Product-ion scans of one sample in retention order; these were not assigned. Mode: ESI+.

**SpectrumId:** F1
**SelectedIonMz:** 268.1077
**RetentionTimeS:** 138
119.0355; 0.128
136.0623; 1.000
137.0464; 0.218
137.0657; 0.054

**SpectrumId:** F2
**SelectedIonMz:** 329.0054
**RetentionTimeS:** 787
98.9843; 1.000
174.9924; 0.218
176.9898; 0.050

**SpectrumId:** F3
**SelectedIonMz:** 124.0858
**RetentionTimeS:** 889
83.0609; 0.055
122.0961; 0.153
124.0873; 1.000

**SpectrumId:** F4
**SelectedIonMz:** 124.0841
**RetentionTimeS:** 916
84.9597; 0.056
122.0967; 0.121
124.0872; 1.000

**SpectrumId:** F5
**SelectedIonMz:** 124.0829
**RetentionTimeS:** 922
83.0602; 0.654
122.0965; 1.000

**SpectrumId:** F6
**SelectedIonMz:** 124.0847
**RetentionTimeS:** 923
80.0493; 0.052
83.0605; 0.079
84.9600; 0.078
122.0968; 0.108
124.0874; 1.000

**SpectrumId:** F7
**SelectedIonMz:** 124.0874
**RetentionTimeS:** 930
122.0973; 0.128
124.0875; 1.000

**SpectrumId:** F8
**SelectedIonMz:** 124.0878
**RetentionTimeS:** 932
80.0495; 0.049
83.0609; 0.057
84.9595; 0.056
122.0966; 0.107
124.0871; 1.000

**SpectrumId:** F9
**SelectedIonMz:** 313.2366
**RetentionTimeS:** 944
238.0664; 0.086
239.0734; 0.081
240.0815; 0.173
241.0885; 0.086
265.0760; 0.166
266.0849; 1.000
267.0901; 0.439
268.0955; 0.063
294.0793; 0.172
295.0865; 0.437
296.0909; 0.103
311.1990; 0.080
313.2370; 0.131

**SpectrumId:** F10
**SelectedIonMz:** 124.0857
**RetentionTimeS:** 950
83.0606; 0.046
122.0965; 0.135
124.0869; 1.000

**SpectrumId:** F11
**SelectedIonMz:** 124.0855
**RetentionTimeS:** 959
122.0965; 0.133
124.0870; 1.000

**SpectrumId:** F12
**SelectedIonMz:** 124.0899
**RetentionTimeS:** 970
105.0703; 0.054
122.0968; 0.148
124.0872; 1.000

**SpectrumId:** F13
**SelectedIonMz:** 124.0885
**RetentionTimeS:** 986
83.0611; 0.050
105.0699; 0.035
122.0965; 0.135
124.0873; 1.000

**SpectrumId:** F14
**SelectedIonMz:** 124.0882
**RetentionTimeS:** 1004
83.0605; 0.072
105.0703; 0.038
122.0970; 0.136
124.0874; 1.000

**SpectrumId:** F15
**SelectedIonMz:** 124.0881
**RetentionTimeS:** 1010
122.0970; 0.159
124.0874; 1.000

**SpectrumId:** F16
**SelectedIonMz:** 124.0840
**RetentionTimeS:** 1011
83.0605; 0.068
84.9597; 0.039
105.0698; 0.042
122.0968; 0.118
124.0872; 1.000

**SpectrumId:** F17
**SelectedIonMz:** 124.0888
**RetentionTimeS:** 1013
83.0604; 0.050
122.0964; 0.142
124.0869; 1.000

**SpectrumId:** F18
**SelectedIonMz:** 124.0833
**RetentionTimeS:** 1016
83.0598; 0.054
122.0968; 0.184
124.0871; 1.000

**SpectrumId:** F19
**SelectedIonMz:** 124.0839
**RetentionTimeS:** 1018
83.0604; 0.091
122.0968; 0.137
124.0871; 1.000

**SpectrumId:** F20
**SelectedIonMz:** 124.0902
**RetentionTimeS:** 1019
82.0649; 0.048
83.0598; 0.043
122.0967; 0.159
124.0867; 1.000

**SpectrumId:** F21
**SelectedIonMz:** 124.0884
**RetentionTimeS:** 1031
83.0608; 0.067
105.0696; 0.046
122.0964; 0.153
124.0869; 1.000

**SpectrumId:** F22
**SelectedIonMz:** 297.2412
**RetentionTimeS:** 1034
74.0966; 0.471
90.9776; 0.185
297.2401; 1.000

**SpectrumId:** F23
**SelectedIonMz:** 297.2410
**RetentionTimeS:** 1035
74.0965; 0.384
297.2411; 1.000

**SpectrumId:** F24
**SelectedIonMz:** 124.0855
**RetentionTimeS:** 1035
83.0608; 0.051
122.0972; 0.120
124.0875; 1.000

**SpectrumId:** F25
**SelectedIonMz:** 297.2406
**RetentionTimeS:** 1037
74.0970; 0.275
90.9780; 0.141
297.2413; 1.000

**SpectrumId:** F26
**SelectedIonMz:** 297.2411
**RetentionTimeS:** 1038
74.0968; 0.352
297.2414; 1.000

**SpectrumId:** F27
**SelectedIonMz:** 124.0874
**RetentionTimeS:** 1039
122.0969; 0.199
124.0876; 1.000

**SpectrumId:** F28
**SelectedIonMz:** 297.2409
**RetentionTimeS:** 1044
74.0967; 0.217
90.9767; 0.130
297.2414; 1.000

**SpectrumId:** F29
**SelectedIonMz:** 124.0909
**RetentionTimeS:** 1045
83.0609; 0.051
122.0971; 0.186
124.0874; 1.000

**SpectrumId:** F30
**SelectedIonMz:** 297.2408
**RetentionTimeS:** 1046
74.0966; 0.200
90.9765; 0.080
297.2411; 1.000

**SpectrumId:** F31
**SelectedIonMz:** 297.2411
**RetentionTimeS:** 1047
74.0967; 0.278
297.2407; 1.000

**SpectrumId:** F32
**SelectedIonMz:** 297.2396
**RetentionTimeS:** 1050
74.0967; 0.297
90.9771; 0.193
297.2407; 1.000

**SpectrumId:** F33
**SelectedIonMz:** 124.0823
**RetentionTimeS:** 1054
83.0607; 0.280
122.0970; 1.000

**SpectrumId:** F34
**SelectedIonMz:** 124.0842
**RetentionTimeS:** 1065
83.0611; 0.053
122.0969; 0.161
124.0875; 1.000

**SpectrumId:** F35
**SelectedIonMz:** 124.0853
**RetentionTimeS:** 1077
83.0609; 0.061
84.9595; 0.033
122.0969; 0.175
124.0873; 1.000

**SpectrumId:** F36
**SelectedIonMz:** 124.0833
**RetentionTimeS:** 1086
83.0606; 0.083
122.0965; 0.125
124.0872; 1.000

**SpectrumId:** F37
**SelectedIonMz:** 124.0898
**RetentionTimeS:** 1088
83.0603; 0.053
122.0965; 0.131
124.0869; 1.000

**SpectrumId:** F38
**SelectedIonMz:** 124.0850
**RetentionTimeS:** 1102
83.0595; 0.053
122.0965; 0.186
124.0870; 1.000

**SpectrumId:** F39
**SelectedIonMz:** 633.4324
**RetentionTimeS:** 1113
90.9764; 0.047
226.9521; 0.163
633.4329; 1.000

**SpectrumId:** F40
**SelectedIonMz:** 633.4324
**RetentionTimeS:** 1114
90.9772; 0.041
226.9514; 0.107
633.4318; 1.000

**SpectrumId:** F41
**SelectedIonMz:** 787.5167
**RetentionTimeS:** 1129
226.9520; 0.013
787.5159; 1.000

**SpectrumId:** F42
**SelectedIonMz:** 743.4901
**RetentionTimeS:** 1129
743.4896; 1.000

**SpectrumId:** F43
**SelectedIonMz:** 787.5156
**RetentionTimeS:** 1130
226.9519; 0.007
787.5166; 1.000

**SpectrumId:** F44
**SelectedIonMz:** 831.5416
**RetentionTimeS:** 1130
551.3033; 0.009
831.5417; 1.000

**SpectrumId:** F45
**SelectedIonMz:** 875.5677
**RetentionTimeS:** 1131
307.2632; 0.005
308.2672; 0.007
595.3251; 0.008
667.3509; 0.006
875.5688; 1.000

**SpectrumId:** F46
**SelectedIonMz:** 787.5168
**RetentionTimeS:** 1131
507.2765; 0.005
787.5159; 1.000

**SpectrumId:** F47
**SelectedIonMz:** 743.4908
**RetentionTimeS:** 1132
743.4897; 1.000

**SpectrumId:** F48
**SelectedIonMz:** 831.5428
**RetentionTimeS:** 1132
551.3024; 0.007
831.5422; 1.000

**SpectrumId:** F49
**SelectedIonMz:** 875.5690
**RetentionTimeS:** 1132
308.2672; 0.005
595.3281; 0.011
875.5684; 1.000

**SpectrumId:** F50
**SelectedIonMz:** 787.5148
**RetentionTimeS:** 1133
507.2767; 0.007
579.2972; 0.005
787.5154; 1.000

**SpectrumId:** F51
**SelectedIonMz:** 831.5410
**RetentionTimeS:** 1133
551.3030; 0.009
623.3244; 0.006
831.5405; 1.000

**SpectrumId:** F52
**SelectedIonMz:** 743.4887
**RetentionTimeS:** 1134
743.4894; 1.000

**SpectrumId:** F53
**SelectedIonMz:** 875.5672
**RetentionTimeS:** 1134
595.3271; 0.012
667.3496; 0.006
875.5673; 1.000

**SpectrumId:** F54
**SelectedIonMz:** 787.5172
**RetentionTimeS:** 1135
226.9529; 0.006
507.2762; 0.006
579.2964; 0.005
787.5154; 1.000

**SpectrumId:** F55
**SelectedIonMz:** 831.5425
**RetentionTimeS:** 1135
226.9524; 0.007
308.2672; 0.006
551.3029; 0.009
623.3248; 0.007
831.5409; 1.000

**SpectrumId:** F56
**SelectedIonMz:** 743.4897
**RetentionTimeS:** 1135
463.2514; 0.005
743.4895; 1.000

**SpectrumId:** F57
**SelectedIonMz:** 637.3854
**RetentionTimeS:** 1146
90.9765; 0.069
226.9514; 0.172
309.2792; 0.062
637.3849; 1.000

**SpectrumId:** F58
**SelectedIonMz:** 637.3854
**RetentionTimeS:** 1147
90.9770; 0.080
226.9518; 0.187
545.3199; 0.039
637.3851; 1.000

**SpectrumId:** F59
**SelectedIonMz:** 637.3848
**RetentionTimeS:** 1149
90.9766; 0.049
226.9512; 0.153
637.3842; 1.000

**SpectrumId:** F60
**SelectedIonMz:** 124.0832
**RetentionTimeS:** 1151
83.0604; 0.049
105.0699; 0.023
122.0965; 0.171
124.0871; 1.000

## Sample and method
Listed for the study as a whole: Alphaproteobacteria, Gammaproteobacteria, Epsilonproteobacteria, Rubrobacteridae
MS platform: maXis
Extract: acetone extract of biomass
Method: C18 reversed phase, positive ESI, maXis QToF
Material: bacterial cells
Title: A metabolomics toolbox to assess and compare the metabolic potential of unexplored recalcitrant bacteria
